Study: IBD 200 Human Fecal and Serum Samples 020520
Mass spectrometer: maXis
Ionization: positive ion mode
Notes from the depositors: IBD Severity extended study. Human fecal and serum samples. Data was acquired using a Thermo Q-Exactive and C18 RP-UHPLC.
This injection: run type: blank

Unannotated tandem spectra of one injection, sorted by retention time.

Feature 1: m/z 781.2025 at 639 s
strong (>30%): 193.0850 200.9510 226.9514 253.1017
medium (5-30%): 90.9758 123.0432 164.0069 175.0328 181.0899 195.1024 216.9221 218.9240 221.1174 235.1311 243.9431 267.1195 279.1268 284.9126 336.9351 342.8683 352.1777 356.0674 367.1741 408.9521 413.1746 420.8927 777.4465 779.4854

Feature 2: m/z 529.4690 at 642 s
strong (>30%): 90.9770 527.4374
medium (5-30%): 123.0457 137.0580 158.9649 193.0807 200.9522 211.0948 216.9214 225.1116 226.9528 237.1113 238.1065 239.0883 251.0930 339.1558

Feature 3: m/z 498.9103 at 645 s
strong (>30%): 123.0410 158.9640 226.9512
medium (5-30%): 90.9772 121.0621 135.0811 137.0562 164.0771 177.0880 179.0707 181.0881 184.8879 195.0979 209.0782 216.9200 227.9521 235.1323 237.1084 239.0876 253.1031 255.1209 265.1032 271.1185 295.0172 297.1266 309.1700 312.1443 327.1765 367.1669 407.2382 423.1913 496.2223 496.2575 497.2389 497.2763
weak (<5%): 294.1422

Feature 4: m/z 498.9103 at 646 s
strong (>30%): 158.9649 226.9534
medium (5-30%): 83.0603 90.9769 121.0647 123.0424 124.0470 164.0826 179.0684 179.1100 181.0856 182.0845 195.1009 197.0788 209.0809 211.0948 221.1184 223.0910 227.9581 237.1081 239.1176 253.1025 281.1336 283.1141 309.1351 349.1647 367.1673 369.1920 497.2383
weak (<5%): 137.0564 138.0604 177.0997 216.9220 253.1423 277.1348 336.1828

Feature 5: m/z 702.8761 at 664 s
strong (>30%): 226.9518
medium (5-30%): 83.0614 123.0433 147.0042 158.9611 181.0877 195.0982 200.9499 216.9245 218.9218 237.1096 251.1278 259.1277 293.1396 294.9381 362.9253 369.1880 413.1776 544.4719
weak (<5%): 90.9804 164.0798 280.8969 295.1548 333.1657 361.0848 429.2181 699.9852

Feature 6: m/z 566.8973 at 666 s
strong (>30%): 226.9524
medium (5-30%): 123.0425 158.9639 179.0669 193.0843 237.1117 267.1214 295.1530 362.9272 430.9128
weak (<5%): 90.9761 137.0621 177.0936 181.0851 207.1004 216.9210 223.0919 225.1116 227.9559 235.1332 251.1241 297.1270 307.1516 335.1565 399.2088 401.1759 411.2189 499.2430 565.2884

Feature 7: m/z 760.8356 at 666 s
strong (>30%): 216.9220 226.9511
medium (5-30%): 123.0406 137.0579 158.9586 181.0841 193.0848 197.0753 198.0867 200.9548 218.9185 233.1178 237.1105 243.9423 251.1249 269.1357 271.1147 308.1504 311.1482 330.9937 352.8969 354.9004 362.9252 367.1712 377.0582 401.1783 420.8925 422.8755 423.1979 427.2263 447.9037 487.2166 573.5112 691.4798 757.3867

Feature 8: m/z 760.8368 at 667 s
strong (>30%): 216.9232 226.9519
medium (5-30%): 80.9478 90.9773 137.0544 158.9652 181.0872 195.0983 197.0787 200.9508 208.8898 237.1109 254.1113 284.9238 294.9391 295.1569 310.9199 325.1733 342.8669 352.8955 362.9290 369.1885 399.1629 420.8879 422.8853 423.1806 425.2132 430.9182 465.2501 488.8684 490.8898 531.4396 553.4559 556.8559 757.3564 757.6394

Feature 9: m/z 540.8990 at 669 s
strong (>30%): 200.9536 336.9281 539.2776
medium (5-30%): 83.0606 93.0337 123.0428 137.0574 181.0838 193.0811 194.0872 195.1009 197.0762 211.0914 216.9214 221.0800 226.9523 235.1340 239.0900 279.1159 310.1717 323.1520 325.1618 335.1817 349.1336 351.1806 404.9168 471.2277 538.2745
weak (<5%): 182.0902 353.1960 365.1665 367.2434 413.2249

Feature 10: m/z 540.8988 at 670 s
strong (>30%): 200.9520
medium (5-30%): 123.0414 137.0553 181.0834 193.0824 196.1034 209.0790 223.0913 225.1082 237.1132 238.1167 239.1224 251.1229 267.1238 291.1110 293.1339 295.1568 296.1544 307.1476 336.9281 351.1891 539.2900
weak (<5%): 90.9775 124.0486 158.9682 179.1003 221.1119 226.9562 250.1146 253.1014 516.5715 538.2725

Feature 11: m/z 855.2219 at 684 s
strong (>30%): 123.0437 216.9253 226.9516 336.9262 420.8795
medium (5-30%): 137.0566 158.9648 209.0777 237.1151 242.9449 251.1271 277.1453 304.9387 323.1445 328.1445 374.3546 378.9134 394.8856 404.9123 410.8553 430.9206 488.8811 514.9064 550.2941 572.8527 582.8716 851.5774 853.7167

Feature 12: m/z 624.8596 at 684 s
strong (>30%): 622.0294
medium (5-30%): 216.9216 226.9529 477.9866 540.0071 623.0299
weak (<5%): 158.9657 558.0225

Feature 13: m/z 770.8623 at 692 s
strong (>30%): 226.9518
medium (5-30%): 80.9485 177.0867 193.0859 200.9525 216.9214 280.8978 293.1346 295.1561 309.1689 327.1438 362.9200 363.9382 395.2015 404.9261 430.9130 490.2693 767.7268 768.7260
weak (<5%): 237.1090 271.1199 363.2216 570.2635

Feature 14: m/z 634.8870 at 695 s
strong (>30%): 226.9522
medium (5-30%): 90.9785 123.0409 137.0598 158.9651 179.0664 181.0822 195.0977 197.0757 200.9525 216.9220 227.9667 267.1246 311.1459 341.1700 362.9285 430.9080 459.3469 498.9224 569.2490 632.3235 632.3942 633.1450 633.3858
weak (<5%): 294.9502 430.8304

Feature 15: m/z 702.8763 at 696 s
strong (>30%): 226.9515
medium (5-30%): 83.0614 90.9769 158.9639 179.0675 181.0521 200.9523 205.0815 216.9192 237.1132 243.9454 294.9384 295.1461 298.9747 336.9315 362.9276
weak (<5%): 123.0414 195.1014 209.0780 218.9205 253.1039 271.1151 283.1121 299.1145 307.1532 328.9050 375.2561 395.9085 700.3931 700.6102 701.3698

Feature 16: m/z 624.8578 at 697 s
strong (>30%): 622.0292
medium (5-30%): 216.9231 226.9494 540.0063 623.0295
weak (<5%): 158.9629 393.9737 477.9845 558.0154

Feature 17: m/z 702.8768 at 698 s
strong (>30%): 226.9524
medium (5-30%): 104.9941 158.9672 195.1033 216.9248 218.9244 253.1077 294.9389 352.9002 362.9228 363.1382 430.9155 671.3761 699.5383 699.5765 701.3099
weak (<5%): 123.0433 162.9923 209.0802 327.1467 423.1985 643.5617 699.3875 700.5660

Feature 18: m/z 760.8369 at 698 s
strong (>30%): 216.9238 226.9509
medium (5-30%): 158.9647 181.0839 200.9519 209.0820 218.9213 237.1086 251.1294 284.9056 285.0094 294.9402 323.1443 335.0989 336.9251 351.1786 352.8943 354.9016 362.9233 381.1989 385.1828 420.8853 422.8915 571.5133 757.3649 757.6394 758.4045 758.6564

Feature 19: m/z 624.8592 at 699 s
strong (>30%): 622.0299
medium (5-30%): 216.9225 226.9511 540.0028 623.0325
weak (<5%): 123.0400 158.9651 200.9516 558.0171

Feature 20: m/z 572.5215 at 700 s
strong (>30%): 123.0459 200.9536
medium (5-30%): 83.0603 90.9763 137.0580 163.0740 165.0559 179.0686 181.0859 191.0675 197.0801 211.0951 216.9292 223.0933 226.9519 237.1117 253.1074 255.1181 267.1231 268.1235 295.1142 295.1533 298.9666 307.1599 311.1468 324.1514 327.1496 329.1570 336.9277 352.9084 369.1875 499.2545 569.2899 569.4999 569.5730 570.3124

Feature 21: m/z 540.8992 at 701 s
strong (>30%): 200.9525
medium (5-30%): 123.0413 158.9647 181.0831 209.0785 216.9209 223.0968 226.9507 237.1115 251.1314 295.1489 335.1807 336.9326 404.9210 538.2755 539.2806
weak (<5%): 137.0574 153.0515 179.0681 193.0848 195.0992 197.0782 201.9618 205.0431 267.1137 270.9937 272.9813 277.1367 281.1373 284.2946 291.1664 293.1393 311.1503 338.9329 539.2025

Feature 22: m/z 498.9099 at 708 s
strong (>30%): 158.9646 226.9521
medium (5-30%): 90.9761 121.0625 123.0407 137.0582 193.0820 197.0795 237.1141 251.1242 311.1437 497.2425
weak (<5%): 164.0809 195.1013 211.0948 223.0951 227.9575 239.1270 253.1479 267.1221 267.1562 295.1211 309.1692 362.9239 367.1651 496.2557

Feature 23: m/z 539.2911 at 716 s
strong (>30%): 200.9510
medium (5-30%): 109.1011 123.0431 132.9854 158.9653 179.0666 179.1034 193.0869 195.1018 205.0847 209.0724 216.9247 221.1169 222.1239 223.0943 226.9495 237.1082 239.1246 251.1272 253.1037 256.2698 274.2885 279.1246 306.1521 307.1583 311.1556 323.1456 333.1659 335.1859 337.1288 351.1874 363.1920 399.1998 469.3563 537.2170 537.2502

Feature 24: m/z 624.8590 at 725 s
strong (>30%): 622.0292
medium (5-30%): 216.9247 226.9517 477.9921 540.0058 623.0323
weak (<5%): 475.9973 541.0023

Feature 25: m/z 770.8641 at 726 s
strong (>30%): 226.9527 362.9298
medium (5-30%): 90.9759 123.0421 151.0369 158.9644 181.0877 195.1004 197.1167 207.0699 209.0793 211.0993 216.9222 237.1074 253.1468 285.0528 294.9381 298.9706 311.1425 361.0959 368.8876 409.1790 425.2186 430.9171 437.1829 495.2524 498.9011 574.8490 767.3632

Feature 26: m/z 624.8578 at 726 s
strong (>30%): 622.0294
medium (5-30%): 200.9530 226.9512 540.0049 623.0344
weak (<5%): 90.9771 158.9649 216.9219 558.0189

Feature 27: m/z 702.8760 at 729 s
strong (>30%): 226.9518
medium (5-30%): 137.0573 158.9648 197.0813 200.9539 216.9205 362.9272 430.9205
weak (<5%): 119.0072 121.1001 165.0550 181.0831 193.0858 198.0793 218.9155 227.9598 289.1522 289.1795 294.9403 303.1187 699.3887 699.6365 700.5944

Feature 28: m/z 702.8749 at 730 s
strong (>30%): 226.9509
medium (5-30%): 158.9640 216.9218 228.9553 294.9414 362.9271
weak (<5%): 90.9777 137.0601 165.0872 193.0844 195.1005 197.0790 223.0887 237.1070 432.9149 499.2363

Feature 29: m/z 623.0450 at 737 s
strong (>30%): 226.9519 540.0058 558.0206
medium (5-30%): 90.9764 123.0426 125.9923 145.0290 150.0598 158.9635 175.0353 192.0738 200.9509 211.0907 216.9244 218.9197 235.1323 237.1102 251.1246 251.1622 282.9762 285.1273 293.1400 319.1940 331.9485 349.9682 351.9506 352.9012 353.1511 354.9494 393.9818 415.9703 455.9898 475.9947 477.9887 541.0054 542.0175

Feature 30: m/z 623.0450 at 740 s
strong (>30%): 200.9558 216.9266 226.9538
medium (5-30%): 80.9462 90.9760 123.0406 137.0573 158.9634 197.0795 218.9233 223.0985 251.1268 253.1111 282.9784 293.1469 295.1554 336.9291 337.1269 351.0608 351.1748 352.9020 353.0542 354.8895 420.8907 540.0039 619.4351 620.4225 621.3619 621.4635

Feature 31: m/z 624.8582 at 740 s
strong (>30%): 622.0288
medium (5-30%): 216.9233 226.9520 540.0085 623.0297
weak (<5%): 158.9636 200.9549 218.9183

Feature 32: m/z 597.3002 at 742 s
strong (>30%): 123.0425 200.9528 226.9516
medium (5-30%): 64.9790 80.9484 83.0615 90.9771 137.0571 158.9645 177.0891 179.0690 181.0834 193.0836 195.1006 197.0807 209.0789 216.9246 235.1305 237.1105 251.1270 253.1053 279.1188 283.1145 295.1199 295.1483 309.1305 311.1466 323.1447 326.8990 328.8955 336.9274 351.1761 394.8867 593.2913 595.3057 595.5041

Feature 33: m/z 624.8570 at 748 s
strong (>30%): 622.0294
medium (5-30%): 216.9245 226.9516 540.0090 623.0314
weak (<5%): 90.9773 158.9640 218.9204 477.9878

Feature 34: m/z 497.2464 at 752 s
strong (>30%): 90.9772 158.9638 226.9510
medium (5-30%): 80.9494 121.0621 123.0420 123.0845 132.9882 161.0189 163.0715 164.0825 191.0295 195.0988 209.0847 223.0974 235.1316 237.1082 249.1435 251.0908 291.1004 293.1742 295.1486 296.0679 427.1916 495.2541

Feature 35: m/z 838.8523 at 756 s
strong (>30%): 226.9526 362.9282 430.9150
medium (5-30%): 123.0432 158.9648 181.0838 216.9214 237.1184 267.1104 271.1164 286.9088 294.9375 311.1534 321.1870 325.1884 378.9149 395.2016 404.9119 420.8857 427.0709 429.2302 431.9330 432.9250 498.9031 566.8873 634.8793 705.3394

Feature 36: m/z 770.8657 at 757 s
strong (>30%): 226.9522
medium (5-30%): 80.9486 90.9760 137.0561 158.9637 200.9532 208.8935 209.0827 216.9239 230.9984 237.1083 251.0904 251.1247 253.1080 294.9404 349.1740 362.9224 411.1973 430.9143 670.6076 767.7218 768.7011
weak (<5%): 437.1941 490.2402

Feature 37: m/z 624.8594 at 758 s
strong (>30%): 622.0289
medium (5-30%): 216.9234 226.9511 477.9910 540.0042 623.0342
weak (<5%): 80.9484 158.9633 455.9911 475.9989 558.0213

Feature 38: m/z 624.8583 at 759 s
strong (>30%): 622.0291
medium (5-30%): 216.9240 226.9520 540.0017 623.0305
weak (<5%): 90.9758 455.9926 477.9859 558.0137

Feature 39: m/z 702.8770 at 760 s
strong (>30%): 226.9512
medium (5-30%): 90.9761 137.0606 158.9646 200.9553 216.9264 227.9545 362.9239 430.9112 701.3531
weak (<5%): 123.0417 181.0859 193.0843 195.1016 207.1011 209.0741 231.0589 269.1351 292.9609 309.1676 311.1473 325.1597 334.2104 363.1648 363.9279 385.1893 417.3906 699.5761

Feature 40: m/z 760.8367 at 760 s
strong (>30%): 226.9519
medium (5-30%): 90.9777 137.0584 158.9621 200.9509 209.0895 216.9241 218.9212 227.9593 228.9567 237.1099 251.1303 253.1060 265.1030 284.9075 294.9339 298.9676 336.9360 352.9019 354.8950 362.9271 387.1789 404.9182 420.8861 422.8781 430.9047 488.8967 493.1939
weak (<5%): 161.0951 179.1073 211.0951 363.9247 400.2064 457.1938 497.2966 757.3914
